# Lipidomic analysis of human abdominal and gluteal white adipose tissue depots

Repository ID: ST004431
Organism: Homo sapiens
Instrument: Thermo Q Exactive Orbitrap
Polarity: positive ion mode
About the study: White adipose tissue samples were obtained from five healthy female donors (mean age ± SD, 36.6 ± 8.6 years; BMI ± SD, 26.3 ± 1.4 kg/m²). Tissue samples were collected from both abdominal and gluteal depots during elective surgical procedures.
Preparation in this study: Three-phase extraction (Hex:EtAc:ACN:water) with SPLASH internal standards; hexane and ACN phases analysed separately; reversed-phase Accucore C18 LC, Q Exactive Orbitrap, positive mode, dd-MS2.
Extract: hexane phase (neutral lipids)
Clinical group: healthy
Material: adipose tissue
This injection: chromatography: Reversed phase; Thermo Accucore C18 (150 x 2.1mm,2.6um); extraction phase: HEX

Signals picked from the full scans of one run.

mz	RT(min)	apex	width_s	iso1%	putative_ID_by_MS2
899.7462	22.87	3.9e6	24	51	C55H104KO6+
883.7735	22.92	4.3e7	21	63	C55H104O6 [M+Na]+
878.7494	22.92	7.1e6	16	-
951.7583	22.92	3.5e6	21	69
834.7920	22.96	8.1e6	16	62	C53H100O5 [M+NH4]+
916.8327	23.01	1.2e7	16	68	TG 55:3, C58H106O6 [M+NH4]+
944.8642	23.01	1.2e7	37	63	TG 57:3, C60H110O6 [M+NH4]+
912.8380	23.01	2.0e6	16	71
867.7797	23.05	2.9e6	18	59
862.8241	23.09	3.5e7	16	62
982.8792	23.09	2.2e6	21	62	TG 60:5, C63H112O6 [M+NH4]+
852.8035	23.14	3.7e8	16	59
918.8491	23.14	1.4e8	18	64	TG 55:2, C58H108O6 [M+NH4]+
890.8173	23.14	2.7e7	16	63	TG 53:2, C56H104O6 [M+NH4]+
857.7583	23.14	2.2e7	16	57
551.5046	23.14	3.5e6	16	33
580.5390	23.14	2.1e6	32	-
895.7743	23.14	1.6e6	16	72	C56H104NaO6+
923.8044	23.18	9.1e6	18	65
888.8389	23.18	8.9e6	16	58	C57H110NO5+
873.7317	23.18	2.0e6	16	56
808.7769	23.18	1.9e6	13	63
563.5407	23.23	2.1e6	26	46
958.8806	23.27	1.4e8	16	68	TG 58:3, C61H112O6 [M+NH4]+
866.8184	23.27	4.8e7	16	61
836.8083	23.27	3.0e7	13	60	C53H102O5 [M+NH4]+
963.8356	23.27	1.1e7	16	67	C61H112NaO6+
871.7739	23.27	3.9e6	16	-
841.7633	23.27	3.8e6	16	62
984.8959	23.31	2.3e7	16	68	TG 60:4, C63H114O6 [M+NH4]+
872.7735	23.31	4.2e6	42	54
892.8341	23.36	1.9e8	16	61	TG 53:1, C56H106O6 [M+NH4]+
897.7890	23.36	1.7e7	13	68	C56H106O6 [M+Na]+
864.8017	23.36	1.6e7	13	63	TG 51:1, C54H102O6 [M+NH4]+
900.8022	23.36	6.0e6	50	58
846.7562	23.36	2.7e6	182	-	TG 50:3, C53H96O6 [M+NH4]+
820.7405	23.36	2.0e6	335	54	TG 48:2, C51H94O6 [M+NH4]+
989.8513	23.36	1.9e6	16	77	C63H114O6 [M+Na]+
913.7635	23.36	1.8e6	13	68	C56H106KO6+
914.8558	23.40	1.8e6	34	60
869.7577	23.40	1.6e6	13	79
850.8245	23.45	2.2e6	16	60
940.8697	23.45	1.8e6	18	77
810.7917	23.53	6.2e6	13	58
932.8659	23.58	5.7e8	18	65	TG 56:2, C59H110O6 [M+NH4]+
937.8196	23.58	4.7e7	21	66
953.7938	23.58	4.8e6	21	70
932.9645	23.62	3.4e6	18	59
1005.8088	23.62	2.9e6	18	68
972.8954	23.71	8.4e6	13	68	TG 59:3, C62H114O6 [M+NH4]+
888.8401	23.71	8.2e6	13	56
916.8719	23.71	2.6e6	13	60
906.8505	23.84	6.6e8	19	63	TG 54:1, C57H108O6 [M+NH4]+
979.7914	23.84	3.5e6	16	61
911.8043	23.89	4.7e7	21	64
906.9442	23.89	4.4e6	16	54
605.5515	23.89	4.2e6	16	42	C39H74O5 [M+H-H2O]+
906.9259	23.89	2.5e6	16	61
607.5673	23.89	1.6e6	16	44
862.8240	23.93	4.9e6	13	64
927.7780	23.93	4.8e6	24	66	C57H108KO6+
946.8802	24.06	2.1e7	21	65	TG 57:2, C60H112O6 [M+NH4]+
890.8555	24.06	1.7e7	16	63	C57H112NO5+
895.8105	24.06	3.9e6	13	67
951.8357	24.06	3.4e6	19	67
974.9093	24.11	3.0e6	16	60
880.8348	24.15	1.4e8	16	61	TG 52:0, C55H106O6 [M+NH4]+
986.9124	24.15	3.7e7	13	68	TG 60:3, C63H116O6 [M+NH4]+
885.7897	24.15	2.2e7	16	63	C55H106O6 [M+Na]+
991.8675	24.15	5.9e6	16	-	C63H116NaO6+
918.8477	24.15	4.2e6	21	64	TG 55:2, C58H108O6 [M+NH4]+
1012.9276	24.20	3.5e6	19	74	TG 62:4, C65H118O6 [M+NH4]+
901.7629	24.20	2.5e6	19	63
894.8494	24.24	1.1e7	16	62	TG 53:0, C56H108O6 [M+NH4]+
864.8402	24.29	1.3e7	16	62
869.7953	24.29	4.8e6	13	60
899.8037	24.29	2.5e6	19	-
920.8653	24.33	2.7e7	16	65	TG 55:1, C58H110O6 [M+NH4]+
925.8206	24.33	6.5e6	16	68	C58H110NaO6+
892.8335	24.42	4.6e6	13	59	TG 53:1, C56H106O6 [M+NH4]+
881.7582	24.42	3.1e6	319	59	C55H102O6 [M+Na]+
879.7431	24.42	1.8e6	436	70	C55H100O6 [M+Na]+
960.8971	24.55	9.4e7	19	68	TG 58:2, C61H114O6 [M+NH4]+
965.8518	24.55	2.2e7	19	67	C61H114O6 [M+Na]+
981.8255	24.55	2.8e6	19	72
992.8702	24.60	4.1e6	16	-
838.8235	24.60	2.8e6	16	60	C53H108NO5+
944.9020	24.60	2.5e6	19	65
1000.9269	24.60	2.2e6	19	73	TG 61:3, C64H118O6 [M+NH4]+
934.8814	24.82	1.1e8	13	65
939.8358	24.82	2.6e7	16	65
955.8092	24.82	3.3e6	16	64
974.9123	25.00	7.6e6	19	68	TG 59:2, C62H116O6 [M+NH4]+
1014.9439	25.00	4.3e6	13	73	TG 62:3, C65H120O6 [M+NH4]+
918.8868	25.00	3.1e6	24	68
979.8681	25.00	2.6e6	16	69
923.8418	25.00	1.8e6	16	64
908.8659	25.18	2.1e7	17	63	TG 54:0, C57H110O6 [M+NH4]+
913.8213	25.18	7.3e6	17	65	C57H110NaO6+
948.8968	25.23	4.9e6	16	62	TG 57:1, C60H114O6 [M+NH4]+
892.8708	25.23	2.1e6	16	63
953.8521	25.23	1.7e6	16	63
988.9282	25.41	3.8e7	16	68	TG 60:2, C63H118O6 [M+NH4]+
993.8833	25.41	1.2e7	16	70	C63H118O6 [M+Na]+
1014.9434	25.46	3.8e6	16	73	TG 62:3, C65H120O6 [M+NH4]+
962.9133	25.64	2.2e7	16	67	TG 58:1, C61H116O6 [M+NH4]+
967.8684	25.64	7.9e6	16	66	C61H116NaO6+
1002.9445	25.82	2.6e6	13	69	TG 61:2, C64H120O6 [M+NH4]+
946.9185	25.86	1.8e6	22	71
936.8973	26.05	1.9e6	25	61
976.9287	26.05	1.6e6	19	66	TG 59:1, C62H118O6 [M+NH4]+
1016.9603	26.18	6.0e6	16	70	TG 62:2, C65H122O6 [M+NH4]+
1021.9155	26.18	2.3e6	16	75
990.9446	26.41	4.9e6	19	67	TG 60:1, C63H120O6 [M+NH4]+
995.9000	26.41	2.0e6	19	68	C63H120NaO6+
327.0087	27.00	1.7e6	521	-
391.2850	27.22	8.8e6	521	-
392.2884	27.40	2.3e6	521	-
279.1597	27.44	1.8e6	519	-	C16H23O4+
313.1440	27.53	1.6e6	524	23	C19H20O4 [M+H]+
327.0786	28.64	1.6e6	521	-
414.2705	31.96	2.2e6	465	-
413.2671	32.13	7.9e6	465	-
420.8858	32.35	1.8e6	284	-
301.1416	32.53	2.0e6	465	19
335.1259	32.53	1.7e6	465	22
304.3004	32.57	1.6e6	590	21	C21H38N [M]+
430.9146	32.62	2.3e7	11	7
362.9268	32.62	1.6e7	13	5
498.9022	32.62	1.6e7	11	8
566.8897	32.62	1.2e7	11	9
634.8771	32.62	1.0e7	11	10
702.8646	32.62	8.8e6	11	11
770.8520	32.62	7.4e6	11	13
838.8395	32.62	5.7e6	11	14
906.8264	32.62	4.0e6	11	15
974.8146	32.62	3.0e6	11	14
294.9394	32.62	2.9e6	13	-
1042.8024	32.62	2.2e6	11	-
804.8457	32.62	1.7e6	8	-
